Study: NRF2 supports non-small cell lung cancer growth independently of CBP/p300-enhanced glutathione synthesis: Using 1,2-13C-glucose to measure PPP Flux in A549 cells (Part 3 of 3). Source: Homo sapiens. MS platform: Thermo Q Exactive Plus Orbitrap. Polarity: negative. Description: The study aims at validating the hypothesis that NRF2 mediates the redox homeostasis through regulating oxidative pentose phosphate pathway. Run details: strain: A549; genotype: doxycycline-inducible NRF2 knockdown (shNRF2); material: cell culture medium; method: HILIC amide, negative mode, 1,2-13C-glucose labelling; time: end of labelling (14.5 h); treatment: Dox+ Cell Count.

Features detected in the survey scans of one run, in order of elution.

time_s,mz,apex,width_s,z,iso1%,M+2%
220,122.023,8.4e4,1,-,-,-
220,116.923,8.2e4,2,-,-,-
220,94.029,8.1e4,18,-,-,-
221,141.010,2.3e5,11,-,-,-
221,125.899,2.0e5,3,-,-,-
221,148.969,1.3e5,16,-,-,-
221,117.928,1.2e6,2,-,-,-
221,82.029,2.2e5,63,-,-,-
221,456.996,1.2e5,7,-,-,-
221,121.040,1.0e5,5,-,-,-
221,116.968,8.9e4,19,-,-,-
221,217.105,8.8e4,15,-,-,-
221,203.022,2.0e5,53,-,-,-
221,288.909,7.9e4,6,-,-,-
221,224.023,7.7e4,7,-,-,-
222,157.050,1.5e5,9,-,-,-
222,125.899,1.9e5,2,-,-,-
222,69.008,1.6e5,5,-,-,-
222,432.084,1.4e5,9,-,-,-
222,446.100,8.4e4,9,-,-,-
222,234.921,7.9e4,7,-,-,-
222,121.028,7.0e5,33,1,10,-
222,363.057,1.3e5,5,2,48,-
222,116.933,2.7e5,2,-,-,-
222,147.946,2.2e5,23,-,-,-
222,122.023,8.8e4,3,-,-,-
223,219.007,2.2e5,58,-,-,-
223,284.056,1.9e5,4,-,-,-
223,147.962,7.5e4,12,-,-,-
223,248.986,2.1e5,6,-,-,-
223,140.961,2.2e5,6,-,-,-
223,146.907,2.0e5,3,-,-,-
223,60.001,1.7e5,6,-,-,-
223,248.844,1.6e5,6,-,-,-
223,415.076,1.3e5,8,-,-,-
223,239.201,7.6e4,43,-,-,-
223,116.886,7.0e4,7,-,-,-
224,125.899,2.1e5,3,-,-,-
224,149.944,1.1e5,11,-,-,-
224,155.946,9.9e4,9,-,-,-
224,201.076,8.2e4,7,-,-,-
224,154.946,7.2e5,10,-,-,-
224,60.019,2.3e5,2,-,-,-
224,415.577,8.0e4,7,-,-,-
225,189.050,2.1e5,5,-,-,-
225,173.045,8.6e5,5,1,8,4
225,223.020,6.1e5,37,-,-,-
225,448.079,1.1e5,6,-,-,-
225,418.057,1.2e5,10,-,-,-
225,188.056,2.0e5,4,-,-,-
225,159.065,2.0e5,18,-,-,-
225,178.983,8.0e4,9,-,-,-
226,185.046,1.7e5,4,-,-,-
226,217.011,1.7e5,2,-,-,-
226,102.055,9.1e4,22,-,-,-
226,187.053,8.5e4,4,-,-,-
226,355.065,1.7e5,4,-,-,-
226,327.057,1.4e5,10,-,-,-
226,186.040,7.5e4,8,-,-,-
226,224.023,7.2e4,9,-,-,-
226,115.039,6.2e5,90,-,-,-
226,141.023,1.1e5,33,-,-,-
226,186.050,8.8e4,3,-,-,-
227,125.899,2.6e5,3,-,-,-
227,293.176,1.2e5,3,-,-,-
227,142.040,7.6e4,15,-,-,-
228,143.990,2.9e5,16,-,-,-
228,141.070,2.5e5,20,-,-,-
228,249.100,2.0e5,18,-,-,-
228,156.944,1.5e5,19,-,-,-
228,463.013,1.2e5,9,-,-,-
228,152.985,9.0e4,2,-,-,-
228,165.021,8.7e4,4,-,-,-
228,346.552,8.2e4,2,-,-,-
228,171.957,7.6e4,11,-,-,-
228,117.928,1.2e6,9,-,-,-
228,187.060,1.5e5,5,-,-,-
228,190.883,8.7e4,18,-,-,-
228,141.020,2.3e5,29,-,-,-
228,135.944,2.8e5,38,-,-,-
228,125.899,2.0e5,2,-,-,-
228,421.076,8.7e4,9,-,-,-
229,154.946,7.2e5,7,-,-,-
229,305.023,2.3e5,19,-,-,-
229,248.843,1.4e5,3,-,-,-
229,101.980,7.9e4,6,-,-,-
229,301.035,7.2e4,8,-,-,-
229,141.010,2.2e5,6,-,-,-
229,146.053,7.9e4,5,-,-,-
230,73.028,1.1e6,5,-,-,-
230,140.963,2.0e5,5,-,-,-
230,171.873,1.5e5,59,-,-,-
230,125.899,2.2e5,3,-,-,-
230,387.026,1.2e5,13,-,-,-
230,201.043,1.1e5,3,-,-,-
230,224.877,8.9e4,16,-,-,-
230,364.727,7.4e4,9,-,-,-
230,179.047,7.1e4,5,-,-,-
230,420.073,2.7e5,10,-,-,-
230,121.040,8.4e4,2,-,-,-
230,217.107,7.4e4,2,-,-,-
230,425.049,7.0e4,4,-,-,-
231,145.050,9.9e5,5,-,-,-
231,223.038,8.4e5,13,-,-,-
231,325.311,9.0e4,4,-,-,-
231,122.023,7.3e4,4,-,-,-
231,201.996,3.3e5,2,-,-,-
231,199.022,8.5e4,1,-,-,-
231,122.975,7.1e4,3,-,-,-
231,284.920,7.0e4,7,-,-,-
232,99.007,7.8e5,3,-,-,-
232,115.003,3.3e5,33,-,-,-
232,216.944,1.7e5,3,-,-,-
232,187.024,1.1e5,5,-,-,-
232,290.985,9.0e4,2,-,-,-
232,110.024,8.4e4,11,-,-,-
232,299.056,3.7e5,5,-,-,-
232,348.042,2.7e5,5,-,-,-
232,462.108,9.3e4,3,-,-,-
232,426.126,8.5e4,3,-,-,-
232,220.971,7.6e4,4,-,-,-
232,82.040,7.5e4,11,-,-,-
232,469.161,7.2e4,6,-,-,-
232,398.124,3.7e5,5,-,-,-
232,302.055,2.0e5,5,-,-,-
232,248.849,1.5e5,5,-,-,-
232,369.097,1.4e5,5,-,-,-
232,241.181,1.0e5,6,-,-,-
232,189.076,9.0e4,6,-,-,-
232,416.581,8.7e4,4,-,-,-
232,298.102,1.0e6,3,1,15,-
232,433.205,8.1e5,1,1,16,-
232,154.098,7.1e5,2,1,13,-
232,198.088,6.4e5,2,-,-,-
232,390.064,6.4e5,2,1,17,-
232,169.877,4.3e5,73,-,-,-
232,172.108,4.0e5,2,-,-,-
232,455.187,3.5e5,2,-,-,-
232,134.894,3.0e5,8,-,-,-
232,380.105,2.2e5,3,-,-,-
232,402.101,1.9e5,1,-,-,-
232,189.050,1.7e5,6,-,-,-
232,159.029,1.5e5,9,-,-,-
232,456.091,1.4e5,3,-,-,-
232,173.081,1.3e5,2,-,-,-
232,179.057,1.1e5,2,-,-,-
232,402.086,7.3e4,3,-,-,-
233,316.024,1.1e6,2,1,11,-
233,217.096,5.3e5,2,-,-,-
233,161.045,3.7e5,6,-,-,-
233,374.088,3.2e5,3,-,-,-
233,425.124,2.9e5,4,-,-,-
233,247.990,2.3e5,5,-,-,-
233,141.011,2.2e5,9,-,-,-
233,432.111,2.1e5,2,-,-,-
233,238.081,1.6e5,3,-,-,-
233,127.050,1.4e5,2,-,-,-
233,85.028,1.3e5,29,-,-,-
233,175.060,1.1e5,5,-,-,-
233,189.040,1.0e5,3,-,-,-
233,468.042,9.1e4,2,-,-,-
233,214.083,8.1e4,1,-,-,-
233,355.081,7.7e4,5,-,-,-
233,267.036,7.5e4,3,-,-,-
233,327.087,2.5e5,4,-,-,-
233,328.071,1.5e5,5,-,-,-
233,484.143,1.2e5,2,-,-,-
233,125.899,1.0e5,2,-,-,-
233,295.085,9.9e4,10,-,-,-
233,399.126,8.8e4,3,-,-,-
233,136.891,8.7e4,3,-,-,-
233,538.095,7.6e4,3,-,-,-
233,144.066,7.5e4,15,-,-,-
233,95.979,7.4e4,10,-,-,-
233,131.034,7.1e5,3,-,-,-
233,384.097,8.9e4,3,-,-,-
233,122.024,7.4e4,2,-,-,-
233,121.040,1.8e5,2,-,-,-
234,278.001,8.3e5,16,-,-,-
234,330.032,5.5e5,6,-,-,-
234,192.911,2.7e5,30,-,-,-
234,87.044,1.5e5,3,-,-,-
234,143.915,1.3e5,5,-,-,-
234,208.028,1.2e5,5,-,-,-
234,117.927,1.2e6,3,-,-,-
234,310.036,1.0e6,27,1,20,-
234,272.883,8.6e5,30,-,-,-
234,103.002,6.1e5,11,-,-,-
234,196.902,2.0e5,24,-,-,-
234,380.159,1.6e5,2,-,-,-
234,355.978,1.2e5,5,-,-,-
234,373.083,1.0e5,7,-,-,-
234,165.021,9.6e4,5,-,-,-
234,279.998,7.0e4,5,-,-,-
234,91.029,5.0e5,46,-,-,-
234,354.086,1.1e5,7,-,-,-
234,170.043,1.1e5,3,-,-,-
234,116.923,8.6e4,2,-,-,-
234,436.087,8.4e4,6,-,-,-
234,246.029,8.2e4,3,-,-,-
